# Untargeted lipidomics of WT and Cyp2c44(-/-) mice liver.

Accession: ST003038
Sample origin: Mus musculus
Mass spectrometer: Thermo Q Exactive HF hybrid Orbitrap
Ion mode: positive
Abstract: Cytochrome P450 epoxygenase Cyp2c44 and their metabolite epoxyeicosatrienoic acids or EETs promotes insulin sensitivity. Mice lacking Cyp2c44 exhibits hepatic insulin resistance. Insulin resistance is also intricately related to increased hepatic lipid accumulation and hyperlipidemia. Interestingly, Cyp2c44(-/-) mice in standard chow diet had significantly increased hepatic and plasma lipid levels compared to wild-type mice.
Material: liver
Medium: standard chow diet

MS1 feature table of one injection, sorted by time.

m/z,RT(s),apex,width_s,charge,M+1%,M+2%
223.6916,588,1.7e6,10,-,-,-
724.6805,588,1.6e6,4,-,-,-
836.7320,588,1.4e6,4,-,-,-
223.9424,588,1.2e6,11,-,-,-
630.6200,588,1.2e6,6,-,-,-
896.8757,589,2.9e6,7,1,56,-
217.6847,589,2.8e6,7,-,-,-
896.6887,589,2.4e6,8,-,-,-
217.6915,589,2.1e6,7,-,-,-
871.8592,589,1.8e6,6,-,-,-
217.9356,589,1.7e6,7,-,-,-
211.1807,589,1.7e6,5,-,-,-
211.1871,589,1.3e6,6,-,-,-
752.6339,590,4.4e6,4,1,47,-
236.6919,590,3.3e6,6,-,-,-
236.6997,590,2.3e6,5,-,-,-
236.9428,590,2.2e6,6,-,-,-
236.9504,590,1.5e6,6,-,-,-
1448.0330,590,1.5e6,7,1,80,-
230.1884,591,6.8e6,7,-,-,-
230.1957,591,5.0e6,5,-,-,-
230.4391,591,4.4e6,6,-,-,-
230.4465,591,3.1e6,6,-,-,-
740.6760,591,2.7e6,5,1,52,-
914.8844,591,1.6e6,5,-,-,-
1501.4057,591,1.4e6,4,-,-,-
870.6567,592,3.0e6,7,-,-,-
638.6447,592,2.6e6,4,1,51,-
927.7354,592,2.4e6,7,1,77,-
870.8353,592,1.7e6,5,-,-,-
889.7737,592,1.6e6,7,-,-,-
1024.8320,593,4.9e6,5,1,71,-
915.8736,593,2.5e6,6,-,-,-
237.1953,593,1.6e6,11,-,-,-
237.2031,593,1.1e6,9,-,-,-
960.8005,594,7.0e6,5,1,74,-
805.7081,594,6.7e6,5,-,-,-
230.6917,594,5.1e6,5,-,-,-
780.7038,594,4.7e6,5,-,-,-
230.6992,594,3.6e6,5,-,-,-
224.1883,594,3.6e6,9,-,-,-
230.9429,594,3.3e6,4,-,-,-
874.9334,594,2.9e6,4,1,71,-
224.1954,594,2.5e6,9,-,-,-
230.9503,594,2.3e6,4,-,-,-
224.4392,594,2.1e6,8,-,-,-
224.4463,594,1.6e6,9,-,-,-
973.0038,594,1.3e6,4,1,61,-
779.6934,595,5.3e6,6,-,-,-
958.8587,595,3.7e6,4,-,-,-
897.6936,595,1.7e6,6,-,-,-
224.6921,596,4.3e6,8,-,-,-
224.6993,596,2.8e6,8,-,-,-
224.9431,596,2.7e6,7,-,-,-
899.7071,596,2.3e6,6,-,-,-
224.9503,596,1.8e6,7,-,-,-
905.5077,596,1.2e6,6,-,-,-
218.1887,597,6.9e6,6,-,-,-
218.1955,597,5.1e6,6,-,-,-
218.4463,597,3.1e6,6,-,-,-
211.6848,597,2.6e6,7,-,-,-
1077.9310,597,1.9e6,5,1,50,-
211.6912,597,1.9e6,6,-,-,-
211.9356,597,1.6e6,6,-,-,-
880.2233,597,1.6e6,6,-,-,-
847.8549,597,1.3e6,5,-,-,-
211.9420,597,1.2e6,6,-,-,-
218.4394,598,4.0e6,6,-,-,-
1051.9151,598,3.2e6,5,1,69,-
855.7458,598,1.6e6,5,-,-,-
877.7857,598,1.2e6,5,-,-,-
768.7088,599,8.2e6,4,1,52,19
872.8501,599,4.3e6,7,-,-,-
911.7902,600,8.2e6,10,-,-,-
1025.8983,600,3.8e6,5,1,68,-
962.8169,601,6.8e6,4,1,62,-
1002.8481,601,4.5e6,5,1,66,-
231.1958,601,4.1e6,5,-,-,-
884.8449,601,3.9e6,4,1,47,-
782.7246,601,3.4e6,4,1,54,-
231.4469,601,2.6e6,4,-,-,-
231.2033,601,2.6e6,4,-,-,-
979.8445,601,2.6e6,4,-,-,-
231.4542,601,1.7e6,5,-,-,-
237.6997,601,1.1e6,4,-,-,-
960.8742,602,2.7e6,3,-,-,-
300.9921,602,2.0e6,9,-,-,-
225.1961,603,5.2e6,5,-,-,-
225.2032,603,3.5e6,7,-,-,-
225.4470,603,3.2e6,5,-,-,-
225.4541,603,2.2e6,5,-,-,-
601.5178,603,2.2e6,7,-,-,-
874.8661,604,9.1e6,5,-,-,-
874.9166,604,3.0e6,6,1,60,-
218.6994,605,5.3e6,7,-,-,-
1079.9423,605,3.1e6,5,1,57,-
218.6925,606,8.2e6,7,-,-,-
1053.9311,606,5.2e6,5,1,67,27
218.9433,606,5.0e6,7,-,-,-
212.1886,606,4.7e6,6,-,-,-
